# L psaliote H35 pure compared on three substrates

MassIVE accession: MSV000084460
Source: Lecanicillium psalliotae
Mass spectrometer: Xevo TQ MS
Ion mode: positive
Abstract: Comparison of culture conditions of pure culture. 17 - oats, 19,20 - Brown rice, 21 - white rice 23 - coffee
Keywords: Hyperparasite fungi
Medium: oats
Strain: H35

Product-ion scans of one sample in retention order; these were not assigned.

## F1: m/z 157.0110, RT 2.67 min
72.9372:4%,105.0343:19%,106.9958:8%,113.9682:6%,115.0059:4%,116.0292:7%,116.0525:6%,117.0495:6%,126.0292:13%,129.0567:16%,130.0642:100%,130.1409:6%,131.0683:5%,132.0473:27%,132.0824:5%,133.0764:7%,134.0663:6%,141.0577:6%,142.0823:5%,143.0291:10%,155.0616:7%

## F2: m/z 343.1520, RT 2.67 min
132.0486:14%,156.9813:8%,196.9558:6%,202.2476:7%,212.9851:8%,214.1066:7%,227.1018:8%,246.1360:6%,262.9850:6%,265.0248:7%,279.0495:8%,296.0733:6%,298.0754:6%,300.9686:8%,303.0349:10%,303.9872:9%,304.0119:7%,304.9878:12%,305.0039:7%,305.9810:100%,316.1230:10%,327.1272:10%

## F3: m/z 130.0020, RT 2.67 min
77.0397:62%,93.0588:39%,103.0546:100%,104.0608:36%

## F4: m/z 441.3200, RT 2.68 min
196.9477:25%,230.9713:27%,279.0456:14%,282.1129:14%,308.8865:31%,309.0211:15%,322.0244:15%,329.0004:44%,334.9947:34%,337.9727:37%,352.9885:16%,357.0554:16%,362.0003:14%,376.9239:19%,380.1257:19%,394.0592:14%,394.1871:19%,415.5005:14%,423.2219:25%,425.2575:40%,425.9374:14%,441.3258:100%

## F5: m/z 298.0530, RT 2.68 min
169.0040:52%,169.1015:36%,174.8677:22%,185.0057:100%,196.9557:51%,202.0999:24%,212.9959:36%,235.0122:29%,235.0247:50%,252.0795:27%,255.0399:44%,256.0841:27%,256.9850:52%,256.9973:43%,257.0484:25%,257.0707:24%,258.0000:35%,260.0760:29%,279.0079:62%,281.0634:29%,283.0787:45%,284.3307:24%

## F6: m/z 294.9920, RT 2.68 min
159.0513:15%,165.9986:17%,166.0117:18%,169.0034:16%,169.0158:16%,185.0004:26%,196.9510:26%,201.0418:15%,213.0020:93%,216.9004:15%,230.9122:19%,235.0176:100%,236.0216:35%,237.0301:39%,253.0258:20%,255.0086:15%,255.0480:42%,256.9851:35%,278.0594:83%,279.0087:63%,279.0796:14%,281.0609:24%

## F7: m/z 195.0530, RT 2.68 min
72.9409:88%,112.9738:40%,113.0162:66%,113.9660:66%,116.9749:100%,122.0585:34%,134.0665:43%,136.0739:49%,137.0841:32%,144.0359:42%,151.0393:45%,153.0504:60%,155.0219:32%,155.0329:69%,155.0604:88%,156.0258:46%,157.0023:62%,173.0399:53%,177.0509:32%,177.0613:39%,178.0850:71%,178.9789:59%

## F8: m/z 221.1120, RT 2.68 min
97.9686:100%,139.9180:10%,141.9535:21%,141.9673:20%,142.9075:47%,144.0230:11%,164.9878:11%,166.0057:10%,179.0239:16%,179.9999:16%,180.0244:21%,180.9876:13%,181.0470:13%,183.0185:15%,183.0309:27%,183.9336:75%,183.9873:15%,184.9994:25%,197.0304:11%,204.0906:11%,204.1381:36%,207.0354:16%

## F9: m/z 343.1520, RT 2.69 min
162.0442:27%,169.0061:19%,176.0494:16%,181.0497:25%,182.0233:16%,221.0904:22%,230.0585:15%,235.0354:15%,255.0414:17%,265.0349:20%,265.0620:19%,281.0227:16%,297.0272:18%,301.0545:19%,301.0817:34%,302.0277:23%,302.0816:17%,303.0283:20%,303.0496:18%,305.9848:46%,325.0510:100%,326.0673:22%

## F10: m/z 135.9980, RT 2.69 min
69.0302:9%,94.0698:15%,96.9600:100%,97.9623:26%,98.9640:7%,100.9507:6%,108.0446:33%,108.0799:45%,109.0842:10%,110.0590:7%,110.9872:8%,118.0680:10%,119.0371:6%,120.0457:6%,121.0230:10%,128.9488:15%

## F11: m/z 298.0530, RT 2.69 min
102.0922:22%,124.0408:31%,169.0083:100%,185.0027:63%,196.9546:65%,213.0000:25%,213.0253:33%,235.0145:50%,235.0307:24%,236.0223:25%,236.0658:24%,239.0579:22%,241.0777:27%,256.2632:29%,257.0397:23%,257.0592:25%,257.0855:31%,258.0565:25%,259.0135:37%,279.0056:53%,279.0489:35%,281.0531:51%

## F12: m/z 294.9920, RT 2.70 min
136.0637:23%,169.0118:19%,182.9817:22%,184.9959:18%,196.9555:24%,202.1053:24%,204.0658:31%,209.0377:19%,212.9945:100%,214.9604:28%,235.0129:21%,235.0255:22%,238.0668:21%,246.0340:21%,253.0327:18%,254.0139:24%,255.0367:24%,255.9833:20%,256.9819:69%,257.0610:30%,278.0505:35%,279.0107:40%

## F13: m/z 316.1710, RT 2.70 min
84.0810:3%,99.0448:3%,102.0912:3%,115.0388:4%,159.0656:22%,176.0919:16%,184.1705:2%,216.1232:100%,217.1255:10%,260.1480:2%

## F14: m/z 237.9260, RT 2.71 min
153.0132:37%,153.0514:12%,155.0294:8%,157.0129:9%,171.1219:9%,184.0408:9%,192.0852:11%,195.9328:11%,197.0034:100%,197.0400:12%,197.9276:18%,198.0061:12%,198.0384:28%,198.9726:8%,199.0206:35%,201.0338:22%,204.0350:8%,205.0426:9%,211.1026:11%,216.0374:9%,220.1154:9%,222.0598:10%

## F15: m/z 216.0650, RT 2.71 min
84.0821:8%,99.0445:47%,100.0560:3%,102.0914:16%,103.0979:3%,115.0405:15%,133.9254:10%,137.9306:5%,152.0505:2%,157.0392:3%,159.0646:100%,159.9957:2%,172.0390:3%,173.0872:5%,176.9639:2%,197.0685:3%,200.0387:3%,201.0283:2%,201.0404:3%,201.0522:7%,201.0655:4%,216.0633:13%

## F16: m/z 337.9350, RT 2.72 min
184.9990:50%,196.9525:47%,197.9526:26%,218.0109:38%,251.9626:53%,259.0121:67%,269.0590:53%,276.0775:25%,282.9884:41%,297.0299:32%,297.0574:71%,297.0819:53%,297.0971:25%,297.1718:26%,298.0310:27%,298.0956:35%,300.0126:46%,301.0674:37%,310.1547:26%,321.0408:100%,322.0748:26%,323.1303:28%

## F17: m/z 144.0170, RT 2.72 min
69.0386:13%,102.0140:100%,118.0658:30%,125.0241:33%

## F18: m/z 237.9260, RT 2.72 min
71.0142:20%,136.0715:13%,148.0767:12%,153.0133:34%,165.9224:19%,169.0080:35%,176.0726:21%,177.0619:14%,177.0734:35%,180.0266:39%,183.0227:11%,183.9353:37%,184.9977:12%,195.9329:39%,196.0577:20%,197.0046:100%,197.0416:50%,197.9277:20%,198.0325:17%,199.0172:49%,200.0493:13%,215.9400:14%

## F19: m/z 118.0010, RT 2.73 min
59.0716:78%,77.0407:58%,90.0477:100%,94.0606:61%,102.0140:48%,106.0379:76%

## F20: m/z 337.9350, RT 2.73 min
109.0256:17%,148.0675:11%,157.0611:18%,185.0015:16%,192.9667:13%,230.0011:13%,237.0689:11%,237.9610:14%,251.0579:34%,253.0071:13%,254.9791:15%,255.0050:100%,256.0094:16%,265.0621:13%,269.0591:16%,277.0975:14%,281.1181:13%,297.0571:14%,297.1656:15%,299.1076:17%,299.9706:11%,321.0411:11%

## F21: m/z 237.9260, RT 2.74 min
55.0388:12%,68.9849:12%,116.9436:11%,130.9913:12%,142.9037:21%,153.0124:13%,155.0282:18%,156.9155:17%,181.1035:11%,182.0619:13%,183.9320:16%,195.9300:38%,197.0032:100%,197.0431:23%,197.0690:15%,197.9299:46%,198.0301:13%,199.0108:12%,199.0541:16%,199.9245:11%,221.0432:18%,221.0580:18%

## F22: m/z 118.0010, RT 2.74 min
77.0449:43%,91.0598:100%

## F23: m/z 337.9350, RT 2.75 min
155.0105:33%,197.9520:38%,197.9651:30%,208.0028:38%,218.0339:50%,236.0280:58%,236.9424:30%,250.0794:100%,251.0447:32%,251.0594:44%,252.0469:30%,253.0189:71%,253.0624:30%,254.9865:41%,255.9778:33%,280.1225:40%,296.0536:46%,296.0697:47%,297.0686:75%,301.0826:38%,320.0599:46%,321.0550:46%

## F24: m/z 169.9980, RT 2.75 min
78.9966:18%,86.0209:7%,88.9833:23%,96.9620:33%,98.9572:4%,101.0409:3%,102.0125:9%,112.9595:7%,114.9587:5%,117.0013:3%,122.0518:5%,128.0187:7%,128.9533:9%,130.0087:100%,131.0081:5%,132.9892:4%,138.0038:4%,141.0698:4%,154.0606:9%,155.0402:12%,156.0124:7%,157.9098:3%

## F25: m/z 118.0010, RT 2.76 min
60.9861:46%,76.8786:40%,77.0366:46%,90.0480:100%,102.0168:81%

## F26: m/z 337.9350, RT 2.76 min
136.9975:35%,163.1088:40%,181.0716:48%,187.0211:40%,187.9402:34%,210.9650:41%,236.0232:34%,242.0600:40%,244.0239:41%,254.9969:34%,270.9824:40%,271.9755:33%,283.0007:40%,292.1082:33%,293.0229:57%,294.1088:43%,295.0730:38%,297.0215:48%,297.0755:57%,298.9836:67%,299.0432:44%,320.0668:100%

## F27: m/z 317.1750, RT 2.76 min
84.0810:2%,99.0448:4%,102.0922:4%,115.0397:4%,159.0659:24%,160.0680:2%,176.0922:17%,184.1689:2%,216.1235:100%,217.1267:16%,260.1500:2%

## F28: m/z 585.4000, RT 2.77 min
84.0859:14%,102.0904:43%,128.1070:10%,166.1579:11%,184.1666:7%,202.1021:8%,203.1131:6%,284.1864:100%,285.1885:21%,371.9578:8%,385.2676:73%,386.2608:7%,386.2753:13%,402.2122:16%,403.9138:7%,465.0183:8%,467.3468:27%,468.3304:8%,485.3644:9%,495.5360:10%,502.5086:9%,570.2485:11%

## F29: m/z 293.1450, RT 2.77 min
84.0788:7%,102.0924:50%,123.1111:4%,123.1191:17%,129.1108:7%,145.0491:34%,184.1680:4%,193.1389:34%,202.1085:100%,203.1103:5%,206.9702:4%,214.0315:8%,228.1287:4%,234.1834:4%,245.9719:4%,251.0501:6%,251.9517:6%,252.9909:4%,268.0615:5%,274.0053:8%,278.0505:6%,284.1771:6%

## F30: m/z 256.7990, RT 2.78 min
102.0927:80%,123.1186:86%,128.1063:16%,133.0025:62%,145.0484:81%,155.0286:25%,159.0690:24%,174.0275:16%,176.9652:38%,178.9671:15%,186.0383:15%,196.9543:24%,201.0364:35%,202.1107:40%,213.0879:30%,215.0560:22%,216.1218:100%,219.0543:24%,231.0651:18%,239.0449:18%,241.0291:38%,242.0654:19%
